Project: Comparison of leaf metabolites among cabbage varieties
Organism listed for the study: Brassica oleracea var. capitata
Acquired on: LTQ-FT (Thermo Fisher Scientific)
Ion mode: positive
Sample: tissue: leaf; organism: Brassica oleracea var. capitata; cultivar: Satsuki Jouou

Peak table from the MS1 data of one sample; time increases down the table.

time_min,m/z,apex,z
53.20,1124.509,6.3e3,-
53.23,1124.757,3.2e4,-
53.23,1385.398,1.2e4,-
53.23,610.307,1.1e4,-
53.23,271.188,7.0e3,-
53.26,380.040,2.4e4,-
53.26,1123.792,1.7e4,1
53.26,1123.824,8.9e3,-
53.26,223.594,6.9e3,-
53.28,377.047,1.4e4,-
53.28,1088.521,1.2e4,-
53.28,1140.699,1.1e4,-
53.28,870.703,1.0e4,-
53.31,729.447,2.0e4,-
53.31,556.173,1.2e4,-
53.33,666.603,1.6e4,-
53.33,1317.750,1.2e4,-
53.33,810.938,1.2e4,-
53.33,630.191,1.2e4,-
53.33,494.119,1.1e4,-
53.33,1219.244,9.5e3,-
53.33,1000.287,8.0e3,-
53.36,1370.382,2.7e4,-
53.36,269.814,1.1e4,-
53.36,1118.766,1.0e4,-
53.36,391.284,9.0e3,-
53.36,1105.602,6.1e3,-
53.39,496.117,1.2e4,-
53.41,850.253,2.2e4,-
53.41,376.022,1.9e4,-
53.41,1318.756,7.4e3,-
53.44,308.000,4.0e4,-
53.44,497.111,1.8e4,-
53.44,378.018,1.6e4,-
53.44,266.232,1.5e4,-
53.44,727.511,1.4e4,-
53.47,235.165,4.2e4,-
53.47,430.371,1.9e4,-
53.47,1065.639,1.1e4,-
53.47,610.296,1.1e4,-
53.47,810.436,1.1e4,-
53.47,724.458,9.3e3,-
53.47,1124.511,6.4e3,-
53.47,237.187,6.2e3,-
53.50,382.029,3.1e4,-
53.50,380.025,2.1e4,1
53.50,708.468,1.1e4,-
53.52,726.507,3.4e4,-
53.52,818.915,1.4e4,-
53.52,379.045,1.2e4,-
53.52,494.120,1.1e4,-
53.52,672.526,9.7e3,-
53.52,397.383,9.3e3,-
53.55,235.165,4.2e4,-
53.55,731.463,1.4e4,1
53.55,469.362,5.9e3,-
53.58,1140.736,8.0e3,-
53.58,271.188,8.0e3,-
53.58,1124.828,5.5e3,-
53.60,1443.410,8.0e3,-
53.63,493.117,5.1e4,-
53.63,495.098,6.6e3,-
53.66,1219.779,1.2e4,-
53.66,223.596,1.1e4,-
53.69,725.495,3.7e4,-
53.69,617.420,1.9e4,-
53.69,1123.508,1.2e4,-
53.69,1385.397,1.1e4,-
53.69,352.259,1.0e4,-
53.71,599.409,4.9e4,1
53.71,235.165,4.2e4,-
53.71,266.232,1.5e4,-
53.71,925.272,1.1e4,-
53.74,810.454,8.9e3,-
53.74,379.048,7.5e3,-
53.77,1125.614,2.5e4,1
53.77,1015.500,8.7e3,-
53.80,235.165,4.3e4,-
53.80,309.997,3.1e4,-
53.80,382.029,2.7e4,-
53.80,811.401,1.3e4,-
53.80,235.185,1.2e4,-
53.80,496.117,9.4e3,-
53.82,724.458,1.1e4,-
53.82,1139.618,8.8e3,-
53.82,235.161,6.2e3,-
53.85,1106.671,3.4e4,-
53.85,359.750,1.0e4,-
53.85,885.554,9.4e3,-
53.85,1118.763,8.6e3,-
53.88,309.997,2.8e4,-
53.88,628.499,1.8e4,-
53.88,738.507,1.1e4,-
53.88,730.451,1.0e4,-
53.88,1139.692,9.2e3,-
53.88,826.559,8.3e3,-
53.91,308.000,3.4e4,-
53.91,430.371,7.5e3,-
53.91,376.051,6.3e3,-
53.93,727.305,5.3e3,-
